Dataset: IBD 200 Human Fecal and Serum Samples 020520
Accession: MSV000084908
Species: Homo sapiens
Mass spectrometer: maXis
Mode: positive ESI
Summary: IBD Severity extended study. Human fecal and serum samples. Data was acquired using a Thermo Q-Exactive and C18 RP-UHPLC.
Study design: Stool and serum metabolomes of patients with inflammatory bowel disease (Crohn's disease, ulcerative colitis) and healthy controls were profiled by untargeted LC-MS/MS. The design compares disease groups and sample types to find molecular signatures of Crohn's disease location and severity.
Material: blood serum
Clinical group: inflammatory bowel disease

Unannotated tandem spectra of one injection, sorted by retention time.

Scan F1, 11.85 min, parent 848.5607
86.097:89 146.981:90 158.968:27 216.920:26 409.214:26 575.501:47 576.500:30 597.483:209 598.520:32 599.488:33 670.612:30 721.483:299 722.468:109 723.483:48 780.549:999 781.556:490 781.652:28 782.557:158 783.582:47

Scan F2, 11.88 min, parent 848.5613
146.983:95 174.957:26 575.505:33 597.493:110 598.481:73 598.522:58 721.477:261 722.478:72 723.501:39 780.550:999 781.555:475 782.565:223 815.610:29

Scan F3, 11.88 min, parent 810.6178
86.098:24 146.981:114 184.072:999 185.073:43 186.079:22 226.951:30 603.539:29 625.512:114 626.523:27 670.616:25 672.630:58 749.508:125 750.516:60 807.640:27 808.580:234

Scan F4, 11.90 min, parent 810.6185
86.095:31 125.000:30 146.982:90 184.073:999 185.076:67 466.250:22 603.531:36 604.541:53 625.513:88 626.513:68 672.620:67 749.510:155 750.511:53 751.505:49 757.519:31 806.545:23 806.617:20 808.485:30 808.585:267

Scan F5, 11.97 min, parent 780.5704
71.075:22 86.096:219 146.981:968 147.988:29 164.993:25 184.072:354 239.235:33 465.232:39 524.315:41 575.503:300 576.507:153 577.513:28 597.486:999 598.489:396 599.492:74 600.500:25 721.476:988 722.480:368 723.483:84

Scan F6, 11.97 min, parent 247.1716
83.060:126 107.058:113 123.094:41 124.086:999 125.089:65 148.086:245

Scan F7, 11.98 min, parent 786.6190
86.095:30 146.981:43 184.073:999 185.073:45 186.077:26 187.038:20 226.951:22 577.504:24 598.500:24 599.493:78 645.483:21 723.480:79 782.565:138 783.562:72

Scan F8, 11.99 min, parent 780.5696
86.096:173 146.981:999 147.983:26 164.991:32 184.073:435 239.235:21 465.235:54 524.304:28 575.504:303 576.506:152 577.515:26 597.485:924 598.487:369 599.493:96 600.500:27 721.478:862 722.481:384 723.484:99

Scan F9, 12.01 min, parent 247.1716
66.034:95 83.061:122 107.060:92 124.086:999 125.089:63 148.085:127

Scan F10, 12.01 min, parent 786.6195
146.983:68 184.072:999 185.076:54 597.479:20 598.487:21 599.494:104 600.493:33 723.483:61 724.486:20 782.558:166 783.569:91

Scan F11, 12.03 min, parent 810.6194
146.981:59 184.072:999 185.075:79 603.531:26 625.513:69 626.511:21 749.513:54 750.511:34 808.584:195

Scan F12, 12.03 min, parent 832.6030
86.097:71 146.980:410 147.988:48 184.072:208 191.103:32 217.118:27 288.252:35 337.164:47 341.302:35 347.143:27 413.226:29 625.514:29 627.478:36 627.533:65 628.544:46 629.556:32 647.498:227 648.498:139 649.433:46 649.518:999 650.521:390 651.524:48 771.490:186 772.488:73 772.570:34 773.440:47 773.506:930 774.511:525 775.521:143 776.513:30 780.554:106 829.703:29 830.568:350

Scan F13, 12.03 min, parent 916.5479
146.979:40 226.954:33 597.485:77 721.469:132 722.489:73 723.492:39 773.556:32 780.552:999 781.556:430 782.558:157 832.588:50 848.544:60 848.622:32

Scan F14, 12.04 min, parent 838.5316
64.980:54 146.980:333 150.106:52 173.079:61 184.071:519 226.954:72 251.127:77 409.010:50 509.234:56 537.258:51 597.488:86 629.541:64 651.536:138 652.533:120 721.478:308 722.477:55 775.518:150 776.530:91 780.552:999 781.551:573 782.560:154 834.592:385 835.593:198 836.589:83 838.519:126

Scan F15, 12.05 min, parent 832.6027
86.096:243 133.100:28 146.981:499 184.071:312 226.954:34 341.309:22 489.238:41 506.361:22 548.313:26 597.502:30 625.512:28 627.532:91 628.535:66 629.542:22 647.500:198 648.506:110 649.519:999 650.519:446 651.525:163 652.523:36 721.481:42 771.491:223 772.492:68 773.510:867 774.515:371 775.518:128 780.560:74 781.553:24 829.034:32 829.412:22 830.569:314

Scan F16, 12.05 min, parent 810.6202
86.096:24 146.983:49 184.072:999 185.075:52 625.516:50 626.523:24 749.508:49 750.514:30 808.585:124

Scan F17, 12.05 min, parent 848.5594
86.095:41 146.981:57 597.487:94 598.487:46 721.481:238 722.485:77 723.485:33 780.552:999 781.554:446 782.559:123 783.558:33

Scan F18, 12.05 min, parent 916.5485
86.097:56 146.984:89 226.949:31 379.169:43 511.244:33 597.485:108 598.483:37 711.540:37 721.484:167 722.477:91 773.508:51 774.513:37 780.552:999 781.555:421 782.557:132 831.562:35 832.578:57 833.590:39 848.509:34 848.552:37

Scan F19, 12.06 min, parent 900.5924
86.095:94 218.918:65 387.136:52 649.514:129 651.538:49 721.473:102 722.494:77 773.509:299 774.514:72 780.559:289 781.548:175 830.571:286 831.550:82 832.584:999 833.586:504 834.595:223 835.596:56

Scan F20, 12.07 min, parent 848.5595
86.096:42 146.980:72 575.508:47 597.486:174 598.494:70 599.490:21 721.479:290 722.480:101 723.493:29 780.554:999 781.556:396 782.558:113 783.571:32

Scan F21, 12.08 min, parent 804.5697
86.096:40 146.982:126 184.072:999 185.077:37 603.535:28 621.489:112 622.488:40 623.494:22 625.517:92 649.507:30 745.479:80 746.483:41 748.554:22 749.510:94 750.508:36 773.497:20 780.546:59

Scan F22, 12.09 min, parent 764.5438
86.096:20 164.007:39 184.072:999 185.076:165 186.077:112 341.306:21 623.504:111 624.507:49 625.517:25 627.533:52 723.489:24 760.574:50 761.583:61

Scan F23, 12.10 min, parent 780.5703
86.096:114 146.981:787 147.986:24 164.992:20 184.072:659 185.076:26 465.236:45 575.504:328 576.509:143 577.517:34 597.486:889 598.489:367 599.493:101 721.478:999 722.482:471 723.488:121

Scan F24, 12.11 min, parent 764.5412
164.008:59 184.073:999 185.076:226 186.077:118 623.502:139 624.506:72 625.516:43 627.535:37 723.492:24 760.578:53 761.575:46

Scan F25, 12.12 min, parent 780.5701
86.096:147 146.981:817 164.991:25 184.072:544 185.074:34 465.239:53 575.503:320 576.506:124 577.514:31 597.486:953 598.489:399 599.492:95 721.479:999 722.481:480 723.486:112 724.490:26

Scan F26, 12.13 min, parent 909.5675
283.018:999 284.023:86 341.306:25 627.538:81 628.542:43 629.548:36 647.500:26 649.519:254 650.522:102 651.523:30 780.548:104 781.560:82 907.533:108

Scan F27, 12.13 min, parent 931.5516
184.069:28 268.977:31 283.018:89 286.991:999 287.992:77 305.979:40 325.003:35 605.311:29 630.285:26 721.483:67 758.559:35 759.590:43 780.549:251 781.555:131 782.559:46 791.589:28 799.886:29 804.536:29 808.593:77 809.711:26 832.593:29 848.538:31 862.651:27 929.507:265

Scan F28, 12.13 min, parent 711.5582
86.095:99 146.977:70 184.072:157 200.956:56 226.953:63 237.113:55 507.497:46 528.476:999 529.477:310 530.487:125 652.468:898 653.472:323 654.453:53 709.255:57

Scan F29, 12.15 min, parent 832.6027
86.097:144 146.981:425 184.073:137 226.951:73 283.021:46 341.309:50 342.308:30 362.931:26 430.916:40 489.237:37 548.310:22 597.480:25 625.514:22 627.531:164 628.540:45 629.543:32 647.505:98 648.503:33 649.432:20 649.516:999 650.520:476 651.530:126 652.535:31 652.604:33 771.498:119 772.498:69 772.560:30 773.513:856 774.511:461 775.519:193 776.524:69 777.588:24 780.544:55 830.567:194

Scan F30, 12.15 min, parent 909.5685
146.981:36 226.950:218 247.166:23 283.020:999 284.025:48 285.020:21 286.988:25 294.941:30 341.306:42 362.926:195 363.926:27 404.914:21 430.912:252 431.928:23 498.900:124 499.901:23 566.889:111 575.507:25 597.485:60 627.539:109 634.880:51 648.514:23 649.520:220 650.524:85 651.535:51 702.864:51 721.482:66 722.488:26 770.856:22 780.554:356 781.560:193 782.562:23 832.587:73 833.586:51 848.546:23 907.530:105

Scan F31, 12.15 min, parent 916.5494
86.094:23 146.982:31 226.952:63 283.015:21 597.482:69 598.487:24 711.537:23 721.479:166 722.477:80 723.477:22 780.552:999 781.557:488 782.561:147 783.558:36 848.540:68

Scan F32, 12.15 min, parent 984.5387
226.949:34 721.470:36 722.491:32 780.554:999 781.555:400 782.560:89 783.564:43 848.540:225 849.544:103 850.543:33

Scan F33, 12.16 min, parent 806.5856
86.097:32 184.073:999 185.078:28 226.951:139 362.927:43 430.912:37 498.906:27 566.883:26 625.515:26 702.865:31 721.484:20 745.476:66 746.479:38 748.567:23 749.505:150 750.517:40 780.553:303 781.557:118 782.555:64 802.574:25 803.542:26 804.556:409

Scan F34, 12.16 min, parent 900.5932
86.096:44 146.980:60 226.951:164 286.990:31 325.004:50 336.932:22 362.924:117 420.887:62 422.883:23 424.909:21 430.916:114 488.877:40 498.901:63 540.889:37 556.868:29 566.884:52 634.879:24 649.523:115 650.516:36 721.474:21 770.851:24 771.486:23 773.507:255 774.513:99 775.525:43 776.549:24 780.550:119 781.555:93 830.569:96 831.570:83 831.631:29 832.582:999 833.585:542 834.596:200 835.596:49 835.675:21

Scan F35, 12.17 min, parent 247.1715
66.034:45 83.060:69 107.060:104 124.086:999 125.089:53 148.086:195 165.112:38

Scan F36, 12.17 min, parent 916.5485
146.981:56 226.952:21 597.493:49 598.487:33 721.479:135 722.482:73 723.487:32 780.553:999 781.555:416 782.558:131 783.559:41 848.546:40 849.551:38

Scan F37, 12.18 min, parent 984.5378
226.956:58 597.484:40 711.554:26 721.479:73 722.485:34 780.553:999 781.559:431 782.562:167 783.560:32 804.551:22 832.591:100 833.593:47 834.581:35 848.539:279 849.541:126 850.553:43

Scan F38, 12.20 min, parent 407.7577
82.947:157 86.096:726 102.091:131 125.001:407 155.006:206 156.983:150 157.016:152 163.015:756 165.022:178 166.061:153 167.015:126 167.035:198 170.993:261 174.988:171 181.025:302 184.073:999 184.984:321 185.011:398 187.004:314 189.002:336 193.005:145 195.071:119 199.000:224 199.025:241 201.006:136 203.020:189 209.010:198 211.024:136 225.042:140 227.037:237 239.243:143 253.073:153 334.170:481 335.155:318 337.164:759 338.169:174

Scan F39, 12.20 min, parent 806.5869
184.072:999 185.076:57 749.504:27 780.548:32 781.548:22 804.555:100

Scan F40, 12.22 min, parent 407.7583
86.096:373 109.100:82 125.000:278 143.000:72 153.022:72 157.015:57 163.014:420 170.996:72 174.988:67 181.024:133 181.051:102 183.051:58 184.072:388 185.009:86 189.005:131 191.001:99 195.069:61 199.001:110 199.027:66 225.044:155 227.039:65 239.060:86 241.051:59 253.076:56 255.064:75 311.167:106 329.180:66 331.137:72 333.148:252 334.170:237 335.165:999 336.170:294 337.167:223 339.167:102 343.198:60 351.165:86
